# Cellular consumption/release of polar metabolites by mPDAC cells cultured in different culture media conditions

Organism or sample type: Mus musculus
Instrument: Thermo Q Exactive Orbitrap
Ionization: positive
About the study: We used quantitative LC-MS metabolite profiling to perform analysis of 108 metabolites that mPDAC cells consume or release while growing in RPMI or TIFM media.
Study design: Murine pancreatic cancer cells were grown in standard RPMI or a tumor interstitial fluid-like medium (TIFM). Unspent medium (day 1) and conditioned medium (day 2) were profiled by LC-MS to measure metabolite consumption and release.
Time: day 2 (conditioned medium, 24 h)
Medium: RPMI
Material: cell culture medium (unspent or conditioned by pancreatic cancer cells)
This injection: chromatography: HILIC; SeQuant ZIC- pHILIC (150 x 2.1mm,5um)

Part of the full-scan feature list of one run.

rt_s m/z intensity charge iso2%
883 395.814 1.7e5 - -
883 115.977 1.5e5 - -
883 144.157 1.4e5 - -
883 87.603 1.4e5 - -
883 108.151 1.2e5 - -
883 115.945 1.2e5 - -
883 74.234 1.2e5 - -
883 85.205 1.1e5 - -
883 74.213 1.0e5 - -
883 73.918 9.8e4 - -
883 88.791 9.7e4 - -
883 85.227 8.7e4 - -
884 203.121 3.8e5 - -
884 753.794 1.8e5 - -
884 121.088 1.7e5 - -
884 109.809 1.7e5 - -
884 95.061 1.6e5 - -
884 74.539 1.1e5 - -
884 119.040 1.1e5 - -
885 177.127 4.5e5 - -
885 98.813 1.7e5 - -
885 232.649 1.7e5 - -
885 264.961 1.3e5 - -
885 94.340 1.0e5 - -
886 74.097 4.3e5 - -
886 250.889 1.7e5 - -
886 469.815 1.5e5 - -
886 137.989 1.3e5 - -
886 119.963 1.1e5 - -
886 74.193 1.0e5 - -
886 74.853 8.3e4 - -
886 86.032 8.2e4 - -
887 253.097 2.2e5 - -
887 175.166 1.6e5 - -
887 74.219 1.1e5 - -
887 93.018 8.5e4 - -
889 159.535 3.8e5 - -
889 175.070 2.3e5 - -
889 301.948 1.6e5 - -
889 74.852 1.1e5 - -
889 166.893 1.1e5 - -
889 138.449 8.0e4 - -
890 175.083 1.4e5 - -
890 73.064 1.4e5 - -
890 112.087 1.4e5 - -
890 74.228 1.0e5 - -
890 98.953 1.0e5 - -
890 74.209 8.1e4 - -
890 72.699 6.8e4 - -
891 159.538 3.9e5 - -
891 158.082 1.6e5 - -
891 753.870 1.2e5 - -
891 384.587 1.1e5 - -
891 264.966 9.3e4 - -
891 271.389 7.8e4 - -
892 424.053 2.0e5 - -
892 175.080 1.8e5 - -
892 753.779 1.4e5 - -
892 115.018 5.7e4 - -
895 175.146 4.9e5 - -
895 335.054 1.5e5 - -
895 181.165 1.0e5 - -
895 586.864 8.8e4 - -
895 87.603 6.8e4 - -
896 134.082 8.9e4 - -
897 216.327 1.2e5 - -
897 98.805 1.1e5 - -
897 118.089 7.2e4 - -
897 75.486 5.2e4 - -
898 107.608 6.2e4 - -
899 662.513 1.1e5 - -
899 115.966 6.6e4 - -
899 133.061 6.0e4 - -
899 283.166 5.9e4 - -
899 469.806 5.4e4 - -
899 86.032 4.6e4 - -
899 88.810 4.5e4 - -
900 161.097 1.1e5 - -
900 668.531 9.7e4 - -
900 100.076 6.4e4 - -
900 260.999 6.2e4 - -
902 138.114 9.9e4 - -
902 411.558 4.6e4 - -
903 175.093 1.9e5 - -
903 335.070 7.6e4 - -
903 396.916 7.5e4 - -
904 175.144 2.8e5 - -
904 240.171 8.7e4 - -
904 278.212 7.1e4 - -
904 175.074 5.3e4 - -
904 167.082 5.1e4 - -
904 199.170 4.8e4 - -
904 96.045 4.4e4 - -
905 340.933 5.4e4 - -
906 335.079 5.6e4 - -
906 753.792 5.2e4 - -
906 85.184 4.7e4 - -
908 638.161 1.1e5 - -
908 157.109 8.3e4 - -
908 134.101 4.7e4 - -
909 129.114 4.8e4 - -
910 153.133 5.9e4 - -
910 175.181 4.9e4 - -
910 536.864 4.8e4 - -
911 175.087 7.9e4 - -
911 668.085 5.6e4 - -
912 70.065 1.9e5 - -
914 424.051 8.5e4 - -
917 157.170 4.7e4 - -
917 662.500 4.4e4 - -
920 175.113 3.9e5 - -
921 175.153 6.2e4 - -
922 181.149 7.2e4 - -
925 259.171 7.9e4 - -
926 104.067 4.4e4 - -
927 70.066 1.0e5 - -
927 212.106 6.5e4 - -
934 212.088 6.5e4 - -
935 104.067 4.8e4 - -
938 212.106 6.4e4 - -
938 159.538 4.9e4 - -
939 175.099 4.6e4 - -
950 257.934 2.1e5 - -
952 274.960 9.6e4 - -
952 279.916 6.0e4 - -
952 284.871 5.8e4 - -
954 337.900 6.2e4 - -
955 262.889 7.0e4 - -
974 212.106 7.5e4 - -
